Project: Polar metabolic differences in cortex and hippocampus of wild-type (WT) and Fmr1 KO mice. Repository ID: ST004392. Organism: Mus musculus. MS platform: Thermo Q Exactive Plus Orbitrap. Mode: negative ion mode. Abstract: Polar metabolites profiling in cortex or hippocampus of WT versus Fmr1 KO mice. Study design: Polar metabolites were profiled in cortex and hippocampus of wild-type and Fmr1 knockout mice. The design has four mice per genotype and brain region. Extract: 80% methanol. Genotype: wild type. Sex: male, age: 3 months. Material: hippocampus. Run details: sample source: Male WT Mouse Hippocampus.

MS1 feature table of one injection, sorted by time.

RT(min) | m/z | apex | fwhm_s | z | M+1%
13.21 | 105.045 | 1.0e5 | 6 | - | -
13.21 | 150.066 | 9.5e4 | 6 | - | -
13.21 | 175.062 | 9.2e4 | 6 | - | -
13.21 | 147.067 | 9.1e4 | 6 | - | -
13.21 | 172.062 | 8.3e4 | 4 | - | -
13.21 | 189.077 | 8.1e4 | 6 | - | -
13.21 | 186.078 | 8.0e4 | 6 | - | -
13.21 | 162.066 | 7.8e4 | 17 | - | -
13.21 | 187.062 | 7.6e4 | 6 | - | -
13.21 | 202.073 | 7.6e4 | 4 | - | -
13.21 | 124.050 | 6.6e4 | 6 | - | -
13.21 | 133.040 | 6.2e4 | 6 | - | -
13.21 | 253.077 | 6.2e4 | 25 | - | -
13.21 | 177.077 | 6.0e4 | 6 | - | -
13.21 | 149.046 | 5.6e4 | 4 | - | -
13.21 | 146.071 | 5.4e4 | 6 | - | -
13.21 | 144.056 | 5.3e4 | 7 | - | -
13.21 | 201.077 | 5.1e4 | 6 | - | -
13.21 | 174.101 | 5.1e4 | 25 | - | -
13.21 | 216.089 | 4.7e4 | 6 | - | -
13.21 | 214.073 | 4.5e4 | 4 | - | -
13.21 | 228.089 | 4.2e4 | 4 | - | -
13.21 | 164.046 | 4.1e4 | 6 | - | -
13.21 | 188.057 | 4.0e4 | 4 | - | -
13.21 | 86.023 | 3.7e4 | 17 | - | -
13.21 | 135.055 | 3.5e4 | 13 | - | -
13.21 | 139.050 | 3.0e4 | 6 | - | -
13.21 | 213.089 | 3.0e4 | 6 | - | -
13.21 | 293.063 | 8.4e4 | 22 | 1 | 6
13.23 | 129.091 | 2.8e5 | 51 | - | -
13.23 | 156.077 | 1.0e5 | 22 | - | -
13.23 | 213.084 | 6.6e4 | 28 | - | -
13.23 | 132.085 | 5.7e4 | 22 | - | -
13.23 | 301.051 | 5.2e4 | 25 | - | -
13.23 | 369.186 | 2.9e4 | 15 | - | -
13.26 | 173.957 | 1.6e5 | 182 | - | -
13.26 | 155.946 | 8.7e4 | 172 | - | -
13.26 | 206.162 | 3.2e4 | 32 | - | -
13.26 | 391.180 | 3.0e4 | 20 | 1 | 24
13.28 | 232.924 | 2.8e5 | 159 | - | -
13.28 | 211.060 | 3.9e4 | 20 | - | -
13.28 | 229.062 | 3.7e4 | 17 | - | -
13.31 | 121.028 | 2.7e5 | 70 | - | -
13.31 | 174.954 | 1.2e5 | 82 | - | -
13.31 | 234.921 | 3.8e4 | 56 | - | -
13.33 | 173.008 | 2.9e4 | 29 | - | -
13.35 | 115.075 | 3.2e5 | 12 | - | -
13.35 | 258.157 | 4.4e4 | 25 | - | -
13.38 | 133.051 | 1.0e5 | 7 | - | -
13.38 | 292.892 | 6.4e4 | 137 | - | -
13.38 | 114.018 | 3.3e4 | 12 | - | -
13.38 | 122.024 | 3.2e4 | 96 | - | -
13.38 | 113.034 | 3.0e4 | 25 | - | -
13.40 | 91.029 | 2.2e5 | 7 | - | -
13.40 | 161.082 | 3.5e4 | 10 | - | -
13.43 | 131.035 | 2.9e5 | 7 | - | -
13.43 | 148.051 | 2.6e5 | 7 | - | -
13.43 | 122.035 | 2.5e5 | 7 | - | -
13.43 | 83.024 | 2.5e5 | 7 | - | -
13.43 | 134.035 | 2.2e5 | 7 | - | -
13.43 | 121.051 | 2.2e5 | 7 | - | -
13.43 | 136.050 | 2.2e5 | 6 | - | -
13.43 | 163.062 | 2.1e5 | 7 | - | -
13.43 | 90.008 | 2.1e5 | 17 | - | -
13.43 | 120.056 | 2.0e5 | 15 | - | -
13.43 | 130.040 | 1.9e5 | 13 | - | -
13.43 | 157.051 | 1.9e5 | 10 | - | -
13.43 | 92.024 | 1.7e5 | 9 | - | -
13.43 | 118.040 | 1.7e5 | 13 | - | -
13.43 | 171.067 | 1.6e5 | 12 | - | -
13.43 | 159.066 | 1.6e5 | 12 | - | -
13.43 | 162.066 | 1.3e5 | 7 | - | -
13.43 | 175.062 | 1.3e5 | 10 | - | -
13.43 | 105.045 | 1.3e5 | 16 | - | -
13.43 | 147.067 | 1.2e5 | 12 | - | -
13.43 | 150.066 | 1.2e5 | 15 | - | -
13.43 | 186.078 | 1.2e5 | 10 | - | -
13.43 | 107.024 | 1.1e5 | 7 | - | -
13.43 | 202.073 | 1.0e5 | 6 | - | -
13.43 | 108.019 | 1.0e5 | 17 | - | -
13.43 | 93.008 | 1.0e5 | 7 | - | -
13.43 | 189.077 | 1.0e5 | 10 | - | -
13.43 | 160.051 | 1.0e5 | 7 | - | -
13.43 | 124.050 | 9.9e4 | 7 | - | -
13.43 | 149.046 | 9.6e4 | 7 | - | -
13.43 | 187.062 | 9.3e4 | 7 | - | -
13.43 | 144.056 | 9.0e4 | 10 | - | -
13.43 | 172.062 | 8.9e4 | 13 | - | -
13.43 | 95.024 | 8.8e4 | 9 | - | -
13.43 | 173.046 | 8.8e4 | 9 | - | -
13.43 | 146.071 | 8.7e4 | 7 | - | -
13.43 | 161.045 | 8.3e4 | 13 | - | -
13.43 | 119.024 | 8.3e4 | 12 | - | -
13.43 | 81.044 | 7.9e4 | 10 | - | -
13.43 | 110.035 | 7.8e4 | 9 | - | -
13.43 | 116.024 | 7.8e4 | 7 | - | -
13.43 | 198.078 | 7.6e4 | 15 | - | -
13.43 | 137.035 | 7.3e4 | 16 | - | -
13.43 | 133.040 | 6.9e4 | 12 | - | -
13.43 | 146.035 | 6.6e4 | 10 | - | -
